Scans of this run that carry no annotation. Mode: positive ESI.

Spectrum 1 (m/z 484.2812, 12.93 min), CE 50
72.0809 = 100
96.8819 = 31
100.0347 = 30
106.1282 = 29
316.7790 = 31
370.7763 = 36
467.9038 = 30

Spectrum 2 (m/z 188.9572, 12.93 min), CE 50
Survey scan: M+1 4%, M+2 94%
106.9047 = 100
110.1998 = 47

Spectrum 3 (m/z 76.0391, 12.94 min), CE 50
44.0079 = 73
45.7383 = 66
48.2983 = 83
49.6204 = 70
52.2004 = 69
52.8669 = 78
53.6125 = 70
76.0393 = 100

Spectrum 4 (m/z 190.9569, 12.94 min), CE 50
65.5992 = 35
66.9241 = 38
103.4759 = 35
108.9043 = 100
176.5211 = 41

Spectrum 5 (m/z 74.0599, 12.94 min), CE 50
46.0650 = 100
74.0603 = 7

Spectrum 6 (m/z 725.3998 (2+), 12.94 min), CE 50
154.1156 = 81
157.5574 = 85
288.3575 = 83
307.3065 = 74
371.7880 = 100
539.8099 = 86

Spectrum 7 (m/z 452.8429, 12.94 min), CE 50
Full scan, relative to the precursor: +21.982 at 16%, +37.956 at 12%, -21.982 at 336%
58.8054 = 63
95.3651 = 67
149.7225 = 68
163.9751 = 81
256.8902 = 100

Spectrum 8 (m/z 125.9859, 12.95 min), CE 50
44.9596 = 61
54.7789 = 58
62.4452 = 71
63.1754 = 64
77.1353 = 64
92.7811 = 54
108.0449 = 100

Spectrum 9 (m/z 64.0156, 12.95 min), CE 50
44.4907 = 96
52.9575 = 100

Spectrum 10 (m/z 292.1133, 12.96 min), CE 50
60.0445 = 100
64.1801 = 37
97.5968 = 30
112.4927 = 31
145.2077 = 39

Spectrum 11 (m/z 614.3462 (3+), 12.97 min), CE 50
179.6103 = 69
193.9977 = 69
211.0198 = 80
228.4174 = 100
289.1962 = 68
328.0563 = 76
460.5812 = 81
1722.7126 = 76

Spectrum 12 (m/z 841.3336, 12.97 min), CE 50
638.5741 = 85
767.4501 = 100

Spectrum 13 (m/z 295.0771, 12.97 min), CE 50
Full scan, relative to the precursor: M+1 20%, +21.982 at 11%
71.9615 = 75
94.8109 = 89
116.4480 = 100
137.9315 = 83
176.9672 = 80

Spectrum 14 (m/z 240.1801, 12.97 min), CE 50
55.4495 = 70
84.8761 = 67
94.8814 = 80
105.7906 = 64
228.4337 = 100

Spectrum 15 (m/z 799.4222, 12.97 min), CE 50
407.1837 = 79
450.1395 = 78
461.1555 = 77
478.1125 = 76
537.2903 = 82
553.5954 = 90
590.9117 = 72
607.3571 = 95
779.2593 = 80
792.8656 = 100

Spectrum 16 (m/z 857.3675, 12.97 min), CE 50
110.0711 = 100
129.1027 = 57
134.9219 = 80
229.9267 = 60

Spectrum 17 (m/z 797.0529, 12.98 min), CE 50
1036.5876 = 84
1263.3822 = 72
3496.9597 = 92
5852.7129 = 100

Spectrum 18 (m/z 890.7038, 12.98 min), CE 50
553.3256 = 100

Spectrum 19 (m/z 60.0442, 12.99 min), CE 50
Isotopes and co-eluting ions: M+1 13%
42.0338 = 2
43.0178 = 38
60.0443 = 100

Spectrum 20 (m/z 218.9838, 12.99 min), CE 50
52.3464 = 74
61.5337 = 66
136.9307 = 100
154.9413 = 76

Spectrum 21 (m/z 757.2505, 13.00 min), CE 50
411.8683 = 94
412.7282 = 86
420.1321 = 89
550.6711 = 89
567.5865 = 89
570.6597 = 94
573.8214 = 100
583.6804 = 99
685.6254 = 88
706.6548 = 91

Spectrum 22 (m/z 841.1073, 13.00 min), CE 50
654.3624 = 89
767.4409 = 100

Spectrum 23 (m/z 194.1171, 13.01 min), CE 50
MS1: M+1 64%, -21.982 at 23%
58.0652 = 27
65.9314 = 6
107.0491 = 16
135.0440 = 100
194.1175 = 53

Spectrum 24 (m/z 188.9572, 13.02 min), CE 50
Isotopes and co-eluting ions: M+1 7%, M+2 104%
44.5668 = 47
46.6812 = 39
50.6982 = 38
106.9046 = 100
131.9424 = 47

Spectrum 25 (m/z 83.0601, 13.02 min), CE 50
42.0338 = 100
83.0603 = 32

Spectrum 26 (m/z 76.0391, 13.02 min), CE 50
44.4488 = 78
61.0459 = 70
61.9366 = 82
76.0390 = 100

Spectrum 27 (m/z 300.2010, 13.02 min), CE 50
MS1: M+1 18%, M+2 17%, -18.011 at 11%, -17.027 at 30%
74.9355 = 86
78.1026 = 92
260.2144 = 100
263.1835 = 92

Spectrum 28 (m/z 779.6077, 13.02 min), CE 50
84.0441 = 65
84.0808 = 100
87.6583 = 48
116.5726 = 49
143.0560 = 45
157.7481 = 52
308.4135 = 58

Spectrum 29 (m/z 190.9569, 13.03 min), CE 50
85.4458 = 23
108.9044 = 100

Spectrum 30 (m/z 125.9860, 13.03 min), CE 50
46.6988 = 22
83.6920 = 23
108.0445 = 100

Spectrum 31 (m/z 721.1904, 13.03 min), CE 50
84.0807 = 60
86.0965 = 92
110.0712 = 100
124.8107 = 32
216.2806 = 34

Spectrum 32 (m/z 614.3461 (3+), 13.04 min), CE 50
324.4122 = 85
619.3851 = 86
719.7365 = 89
811.6249 = 86
951.6832 = 80
1459.6895 = 100

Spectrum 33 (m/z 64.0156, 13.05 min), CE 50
41.9219 = 65
44.3239 = 62
46.2839 = 67
46.4188 = 71
46.4680 = 61
46.9480 = 67
48.9443 = 64
50.5232 = 71
51.6376 = 64
56.5347 = 100
56.9286 = 79
58.5763 = 65
58.8117 = 68
59.7850 = 72

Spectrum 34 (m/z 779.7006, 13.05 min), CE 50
641.0456 = 100

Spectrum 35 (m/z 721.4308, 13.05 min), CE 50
84.0804 = 57
86.0963 = 31
110.0714 = 100
120.0808 = 35

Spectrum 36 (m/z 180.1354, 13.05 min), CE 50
42.9083 = 31
61.0590 = 33
73.0752 = 100
74.0784 = 54
180.1365 = 39

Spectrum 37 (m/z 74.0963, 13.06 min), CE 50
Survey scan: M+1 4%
46.0650 = 11
74.0964 = 100

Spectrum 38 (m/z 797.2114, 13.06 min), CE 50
1093.1442 = 81
5640.4282 = 100

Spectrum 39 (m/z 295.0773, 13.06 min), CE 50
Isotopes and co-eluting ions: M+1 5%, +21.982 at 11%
52.3393 = 61
53.1727 = 56
56.9481 = 59
73.2324 = 66
89.4750 = 59
95.0610 = 76
179.0904 = 100
186.4602 = 69
247.6924 = 67

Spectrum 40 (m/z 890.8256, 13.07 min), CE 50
524.2719 = 81
545.7949 = 86
549.2194 = 75
654.3566 = 100

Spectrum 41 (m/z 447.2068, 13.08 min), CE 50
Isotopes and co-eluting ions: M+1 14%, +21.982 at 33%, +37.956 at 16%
53.0605 = 50
139.1826 = 41
145.9906 = 52
175.1191 = 100

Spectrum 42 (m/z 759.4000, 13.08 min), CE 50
84.0807 = 72
86.0961 = 98
110.0714 = 100
120.0806 = 84
129.1022 = 82
206.0726 = 63
407.8907 = 72

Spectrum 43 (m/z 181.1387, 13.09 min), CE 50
61.0589 = 38
74.0785 = 100
75.0626 = 2
76.0942 = 4
117.1037 = 4
121.0873 = 25
135.1142 = 10
164.1127 = 7
181.1389 = 29

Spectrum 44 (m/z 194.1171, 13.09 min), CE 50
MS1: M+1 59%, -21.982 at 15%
58.0651 = 30
107.0494 = 22
135.0441 = 100
194.1171 = 55

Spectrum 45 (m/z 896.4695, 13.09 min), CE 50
412.8421 = 72
447.7145 = 97
449.3723 = 69
491.8411 = 93
514.8704 = 100
525.0251 = 73
685.3618 = 80
703.6619 = 80
722.0701 = 95
726.1137 = 95
772.1533 = 87
777.7019 = 75
789.9734 = 94
889.5616 = 88

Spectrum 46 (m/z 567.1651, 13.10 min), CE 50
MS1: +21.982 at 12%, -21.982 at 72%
60.1402 = 71
66.8507 = 80
228.4330 = 100
414.7022 = 86
441.2499 = 92

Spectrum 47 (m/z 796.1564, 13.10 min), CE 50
99.3776 = 87
202.0985 = 100
298.5291 = 99
409.5711 = 100

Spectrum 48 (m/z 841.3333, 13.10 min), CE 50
434.7221 = 94
479.5703 = 100
565.9507 = 93
813.0439 = 95

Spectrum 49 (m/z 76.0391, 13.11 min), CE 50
43.2795 = 83
45.1191 = 83
51.3557 = 73
58.8557 = 74
62.0903 = 70
76.0392 = 100

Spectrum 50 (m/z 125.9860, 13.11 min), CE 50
55.1271 = 38
93.4895 = 34
108.0448 = 100
119.2765 = 35

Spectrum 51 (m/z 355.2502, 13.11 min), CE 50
56.2548 = 72
57.8896 = 77
94.3451 = 83
177.1850 = 100
181.1400 = 92

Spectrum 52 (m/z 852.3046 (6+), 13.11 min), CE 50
510.3169 = 91
627.9470 = 87
850.3369 = 89
2294.3652 = 96
3469.0535 = 100

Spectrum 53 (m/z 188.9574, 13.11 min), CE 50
64.4798 = 41
65.4845 = 39
65.9507 = 38
106.9045 = 100
110.7126 = 43

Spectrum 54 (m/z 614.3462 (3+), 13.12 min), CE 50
242.1082 = 91
597.3973 = 100

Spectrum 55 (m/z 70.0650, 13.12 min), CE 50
52.3147 = 6
70.0650 = 100

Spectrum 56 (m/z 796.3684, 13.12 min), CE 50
110.0712 = 100
120.0812 = 32
128.8711 = 32
278.8614 = 29
347.8511 = 30
477.0686 = 34

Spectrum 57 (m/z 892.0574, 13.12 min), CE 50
110.0713 = 100
120.0814 = 26
129.1029 = 26
583.9061 = 23
609.3455 = 23

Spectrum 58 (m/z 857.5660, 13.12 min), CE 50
923.2009 = 85
1506.1603 = 100
1591.6604 = 98

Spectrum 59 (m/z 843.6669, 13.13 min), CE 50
998.1341 = 92
3062.5803 = 85
3897.7778 = 96
5247.4214 = 100

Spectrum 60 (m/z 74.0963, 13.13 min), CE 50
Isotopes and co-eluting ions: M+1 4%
46.0650 = 11
74.0963 = 100

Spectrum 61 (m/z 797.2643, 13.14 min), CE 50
520.0611 = 94
678.4976 = 100

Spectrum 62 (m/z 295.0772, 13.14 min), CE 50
68.3102 = 100
74.2955 = 93
124.3949 = 95
197.1020 = 100

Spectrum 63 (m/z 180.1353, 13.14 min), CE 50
73.0753 = 100
74.0788 = 78
120.0843 = 48
180.1353 = 39

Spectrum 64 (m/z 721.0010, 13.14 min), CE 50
80.4084 = 78
111.0376 = 84
123.6538 = 81
130.3708 = 84
225.6152 = 91
228.4216 = 100
291.8414 = 75
410.6264 = 72

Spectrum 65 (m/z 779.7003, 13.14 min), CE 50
400.8586 = 98
416.3042 = 100
568.1063 = 88

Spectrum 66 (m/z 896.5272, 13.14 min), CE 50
417.1372 = 79
535.1014 = 82
543.0184 = 79
571.1759 = 81
575.5176 = 75
608.1018 = 85
634.3252 = 76
659.7897 = 87
750.1934 = 79
806.4458 = 100
836.3367 = 80
878.2061 = 75
892.4819 = 96
896.5361 = 100

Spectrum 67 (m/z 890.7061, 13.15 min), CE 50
428.1552 = 75
767.4495 = 100

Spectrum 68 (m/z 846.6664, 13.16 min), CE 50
405.6700 = 97
405.7375 = 84
431.7938 = 84
474.9407 = 81
487.9521 = 75
517.4726 = 87
602.3889 = 72
604.6978 = 79
627.4843 = 100
651.7537 = 86
693.8956 = 73
710.7631 = 76
715.0252 = 88
824.1987 = 79

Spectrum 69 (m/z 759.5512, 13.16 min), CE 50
84.0803 = 45
86.0961 = 38
110.0713 = 100
129.1017 = 41

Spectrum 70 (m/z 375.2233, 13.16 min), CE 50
60.0028 = 40
100.0757 = 80
117.1027 = 100
338.3683 = 36

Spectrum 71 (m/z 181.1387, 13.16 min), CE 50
61.0589 = 36
74.0785 = 100
75.0623 = 2
76.0943 = 5
117.1036 = 3
121.0873 = 24
135.1141 = 13
164.1130 = 8
181.1389 = 35

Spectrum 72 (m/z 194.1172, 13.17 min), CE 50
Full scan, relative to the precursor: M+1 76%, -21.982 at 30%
58.0650 = 33
107.0495 = 19
135.0439 = 100
194.1176 = 56

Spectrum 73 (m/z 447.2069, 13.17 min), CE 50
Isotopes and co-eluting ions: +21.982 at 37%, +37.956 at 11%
63.9303 = 95
191.2416 = 99
238.1474 = 96
248.7780 = 94
313.1744 = 100
354.8204 = 93

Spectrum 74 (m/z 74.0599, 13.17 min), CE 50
46.0650 = 100
74.0600 = 6

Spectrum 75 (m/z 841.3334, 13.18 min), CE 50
420.5670 = 86
560.1194 = 69
654.3675 = 100
767.4380 = 84

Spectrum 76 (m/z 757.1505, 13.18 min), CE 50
401.7536 = 76
411.2764 = 83
415.0665 = 80
423.6590 = 84
434.3770 = 90
439.8242 = 90
491.7505 = 76
566.4537 = 76
603.4518 = 77
606.8823 = 77
624.7161 = 79
644.0418 = 78
655.9246 = 100
694.9579 = 91

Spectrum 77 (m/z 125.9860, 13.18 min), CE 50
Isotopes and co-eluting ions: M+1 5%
40.1315 = 38
41.9760 = 39
68.5782 = 41
76.7983 = 38
95.2127 = 45
108.0445 = 100

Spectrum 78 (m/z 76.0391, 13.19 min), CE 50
41.5548 = 98
45.3089 = 92
51.5001 = 87
61.6983 = 85
76.0391 = 100

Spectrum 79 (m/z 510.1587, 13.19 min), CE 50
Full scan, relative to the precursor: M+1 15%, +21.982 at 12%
97.0285 = 39
124.0391 = 100
140.0873 = 25
175.1194 = 49

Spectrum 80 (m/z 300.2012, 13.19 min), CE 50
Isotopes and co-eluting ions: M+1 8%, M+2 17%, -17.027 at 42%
52.4522 = 61
62.4922 = 54
62.7812 = 60
92.0822 = 64
93.9287 = 56
94.4114 = 71
109.8051 = 58
118.1323 = 64
144.7152 = 64
192.5564 = 62
228.4215 = 100

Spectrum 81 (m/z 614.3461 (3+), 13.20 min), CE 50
164.9608 = 74
179.8776 = 100
670.6990 = 79
883.9528 = 77

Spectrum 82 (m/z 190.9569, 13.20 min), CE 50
44.0409 = 32
84.1113 = 40
93.0949 = 35
108.9045 = 100

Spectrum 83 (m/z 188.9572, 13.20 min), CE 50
50.4281 = 31
52.2317 = 29
55.7099 = 29
95.3640 = 29
99.9902 = 34
100.5160 = 28
106.9048 = 100

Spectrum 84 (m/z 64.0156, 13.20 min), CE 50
44.5582 = 94
46.0412 = 100

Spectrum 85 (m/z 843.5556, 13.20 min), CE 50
110.0712 = 100
111.0749 = 15
120.0811 = 22
129.1024 = 27

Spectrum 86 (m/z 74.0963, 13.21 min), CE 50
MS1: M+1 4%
46.0651 = 11
74.0964 = 100

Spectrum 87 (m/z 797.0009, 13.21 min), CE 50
793.8952 = 100

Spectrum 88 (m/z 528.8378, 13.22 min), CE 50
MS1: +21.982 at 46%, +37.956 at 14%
57.1291 = 87
82.8218 = 97
153.3838 = 79
524.9164 = 100

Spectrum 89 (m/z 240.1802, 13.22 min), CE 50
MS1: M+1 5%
57.5361 = 100
61.3087 = 100
111.4277 = 100
134.7634 = 87
180.0560 = 81

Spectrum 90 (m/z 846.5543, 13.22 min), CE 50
110.0713 = 100
120.0810 = 32
129.1027 = 31
614.3971 = 22

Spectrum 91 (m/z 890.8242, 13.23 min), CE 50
654.3550 = 100
874.4852 = 92

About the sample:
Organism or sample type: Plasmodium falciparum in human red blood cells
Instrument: Thermo Orbitrap Exploris 240
Time: 8 h
Strain: PfD7-GFP
Material: red blood cells
Dose: 41 µM
Health: infected
Run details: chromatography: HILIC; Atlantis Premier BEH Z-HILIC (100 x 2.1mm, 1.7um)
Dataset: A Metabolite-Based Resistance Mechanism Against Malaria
